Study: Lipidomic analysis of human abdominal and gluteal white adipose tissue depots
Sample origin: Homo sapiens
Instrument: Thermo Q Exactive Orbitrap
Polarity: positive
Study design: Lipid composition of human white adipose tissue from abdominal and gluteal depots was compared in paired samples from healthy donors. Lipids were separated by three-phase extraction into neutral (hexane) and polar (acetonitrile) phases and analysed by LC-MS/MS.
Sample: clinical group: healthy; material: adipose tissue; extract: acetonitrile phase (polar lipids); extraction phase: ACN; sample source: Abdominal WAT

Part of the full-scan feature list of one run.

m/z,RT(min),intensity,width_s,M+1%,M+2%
584.6991,33.05,2.6e4,14,-,-
624.7365,33.05,2.2e4,11,-,-
580.8009,33.05,2.1e4,35,-,-
372.8842,33.05,1.9e4,22,-,-
476.8488,33.10,8.6e4,33,-,-
615.7261,33.10,4.6e4,44,-,-
579.0375,33.10,3.5e4,22,-,-
562.7167,33.10,3.0e4,22,-,-
708.6475,33.10,2.8e4,55,-,-
659.9193,33.10,2.7e4,38,-,-
826.2683,33.10,2.4e4,19,-,-
742.7815,33.10,2.3e4,19,-,-
681.7665,33.10,2.2e4,22,-,-
442.7656,33.10,2.1e4,16,-,-
300.8355,33.10,2.0e4,38,-,-
278.8626,33.10,1.8e4,14,-,-
408.8609,33.14,7.6e4,38,-,-
420.7846,33.14,6.7e4,49,-,-
566.7701,33.14,4.7e4,60,-,-
482.8051,33.14,4.7e4,33,-,-
414.8175,33.14,4.4e4,30,-,-
623.0632,33.14,4.2e4,46,-,-
400.9298,33.14,4.2e4,41,-,-
634.7576,33.14,3.5e4,22,-,-
420.9016,33.14,3.1e4,35,-,-
341.8623,33.14,2.9e4,66,-,-
674.7914,33.14,2.8e4,95,-,-
384.7972,33.14,2.8e4,60,-,-
322.9344,33.14,2.7e4,22,-,-
522.8402,33.14,2.6e4,33,-,-
518.7522,33.14,2.4e4,25,-,-
496.7711,33.14,2.3e4,30,-,-
360.8935,33.14,2.3e4,41,-,-
394.9738,33.14,2.3e4,57,-,-
590.8276,33.14,2.2e4,19,-,-
759.5754,33.14,2.1e4,30,-,-
702.7449,33.14,2.1e4,14,-,-
516.8846,33.14,2.0e4,11,-,-
640.7151,33.14,1.9e4,16,-,-
786.6040,33.14,1.8e4,16,-,-
596.7833,33.14,1.7e4,11,-,-
402.9037,33.19,1.2e5,71,19,-
498.7823,33.19,5.5e4,74,-,-
381.8994,33.19,4.5e4,49,-,-
540.7353,33.19,3.0e4,27,-,-
600.8505,33.19,2.9e4,76,-,-
280.9940,33.19,2.7e4,60,-,-
572.7264,33.19,2.4e4,14,-,-
680.7485,33.19,2.3e4,19,-,-
284.2230,33.19,1.8e4,36,-,-
335.9171,33.24,2.0e4,49,-,-
332.9416,33.24,1.7e4,22,-,-
398.8028,33.28,5.2e4,49,-,-
307.9549,33.28,4.7e4,68,-,-
266.9282,33.28,3.5e4,68,-,-
637.9065,33.28,2.9e4,35,-,-
735.4650,33.28,2.4e4,30,-,-
264.9674,33.28,2.2e4,57,-,-
340.8734,33.28,2.1e4,19,-,-
336.9129,33.28,1.9e4,30,-,-
326.9860,33.33,5.1e4,74,-,-
532.8624,33.33,4.9e4,68,-,-
284.9389,33.33,4.4e4,68,-,-
630.2337,33.33,3.4e4,55,-,-
358.8830,33.33,3.1e4,60,-,-
770.4850,33.33,3.1e4,36,-,-
417.8481,33.33,2.7e4,47,-,-
630.0670,33.33,2.6e4,33,-,-
373.9694,33.33,2.6e4,38,-,-
279.0331,33.33,2.4e4,66,-,-
696.7274,33.33,2.4e4,52,-,-
458.8612,33.33,2.2e4,38,-,-
758.7591,33.33,2.0e4,33,-,-
334.9158,33.37,1.2e5,85,-,-
300.0251,33.37,5.1e4,52,-,-
403.8330,33.37,4.6e4,79,-,-
313.9114,33.37,3.8e4,55,-,-
456.9444,33.37,3.7e4,66,-,-
644.9095,33.37,3.0e4,84,-,-
628.7406,33.37,2.5e4,68,-,-
354.9376,33.37,2.3e4,44,-,-
335.0335,33.37,1.8e4,41,-,-
277.0090,33.37,1.7e4,19,-,-
346.0108,33.37,1.5e4,33,-,-
376.8213,33.42,3.1e4,71,-,-
546.8664,33.42,3.0e4,66,-,-
370.9157,33.42,2.7e4,82,-,-
315.9088,33.42,2.7e4,101,-,-
530.8889,33.42,2.4e4,33,-,-
351.9870,33.42,2.2e4,27,-,-
379.9377,33.42,2.2e4,33,-,-
368.2651,33.42,1.7e4,33,-,-
464.8747,33.46,7.1e4,63,-,-
292.9430,33.46,3.9e4,60,-,-
527.8348,33.46,2.7e4,55,-,-
437.9135,33.46,2.2e4,38,-,-
484.8954,33.46,2.1e4,57,-,-
600.7886,33.46,2.1e4,33,-,-
371.8658,33.46,1.8e4,25,-,-
357.9560,33.51,3.6e4,57,-,-
459.8480,33.51,2.4e4,49,-,-
436.8801,33.51,2.2e4,33,-,-
432.2391,33.51,2.0e4,33,-,-
526.8470,33.51,1.7e4,27,-,-
696.4403,33.56,3.0e4,74,-,-
496.8238,33.56,2.5e4,92,-,-
414.8972,33.56,2.4e4,36,-,-
436.9297,33.56,2.2e4,49,-,-
668.7752,33.56,2.2e4,55,-,-
463.8909,33.56,1.8e4,38,-,-
454.2927,33.56,1.8e4,22,-,-
314.2334,33.56,1.7e4,27,-,-
316.9295,33.60,2.4e4,44,-,-
616.7669,33.60,2.3e4,27,-,-
752.7415,33.60,1.9e4,55,-,-
314.1970,33.60,1.8e4,25,-,-
746.7856,33.60,1.7e4,55,-,-
736.7639,33.60,1.6e4,25,-,-
554.7963,33.65,6.3e4,92,-,-
376.8721,33.65,3.1e4,60,-,-
292.9865,33.65,2.2e4,63,-,-
594.8332,33.65,2.2e4,38,-,-
445.9611,33.65,2.1e4,60,-,-
674.2599,33.65,1.7e4,33,-,-
542.8238,33.69,2.1e4,68,-,-
334.2235,33.69,1.8e4,55,-,-
358.2961,33.69,1.7e4,14,-,-
478.8789,33.69,1.4e4,33,-,-
385.9034,33.74,3.7e4,74,-,-
486.8088,33.74,3.1e4,76,-,-
274.9758,33.74,2.8e4,87,-,-
637.9062,33.74,2.2e4,17,-,-
540.9098,33.74,2.0e4,60,-,-
622.7293,33.78,2.3e4,14,-,-
306.8726,33.78,2.1e4,38,-,-
447.7845,33.78,2.0e4,57,-,-
652.2468,33.83,3.0e4,79,-,-
325.9176,33.83,2.4e4,44,-,-
610.8106,33.88,3.0e4,74,-,-
684.7542,33.88,2.9e4,55,-,-
440.8111,33.88,2.1e4,55,-,-
311.2588,33.92,2.0e4,14,-,-
519.9049,33.92,2.0e4,47,-,-
618.7724,33.92,2.0e4,19,-,-
639.7739,33.92,1.8e4,60,-,-
571.7869,33.97,2.0e4,36,-,-
504.8190,34.01,1.9e4,68,-,-
758.7586,34.01,1.9e4,27,-,-
752.8028,34.01,1.7e4,25,-,-
659.7521,34.06,3.3e4,82,-,-
373.2758,34.06,1.8e4,14,-,-
288.2178,34.10,1.9e4,82,-,-
283.1544,34.15,1.7e4,30,-,-
314.1968,34.19,1.9e4,24,-,-
696.7886,34.19,1.6e4,35,-,-
272.2307,34.24,2.0e4,35,-,-
329.2804,34.24,1.9e4,35,-,-
288.8617,34.24,1.5e4,25,-,-
630.5677,34.28,2.1e4,27,-,-
490.3757,34.28,2.1e4,33,-,-
608.2205,34.28,1.9e4,22,-,-
637.4044,34.33,2.6e4,38,-,-
432.2392,34.33,1.9e4,30,-,-
298.2021,34.33,1.6e4,14,-,-
518.4341,34.42,2.4e4,87,-,-
391.9200,34.42,2.1e4,65,-,-
370.1291,34.42,1.7e4,24,-,-
651.3371,34.46,2.0e4,14,-,-
341.8618,34.46,1.8e4,22,-,-
460.3280,34.46,1.7e4,14,-,-
440.3184,34.51,2.2e4,54,-,-
558.4386,34.56,2.0e4,52,-,-
400.2551,34.56,1.7e4,19,-,-
342.8608,34.60,2.1e4,62,-,-
359.9534,34.60,1.7e4,29,-,-
462.3309,34.69,2.3e4,29,-,-
645.7910,34.69,2.2e4,38,-,-
324.2385,34.73,1.5e4,11,-,-
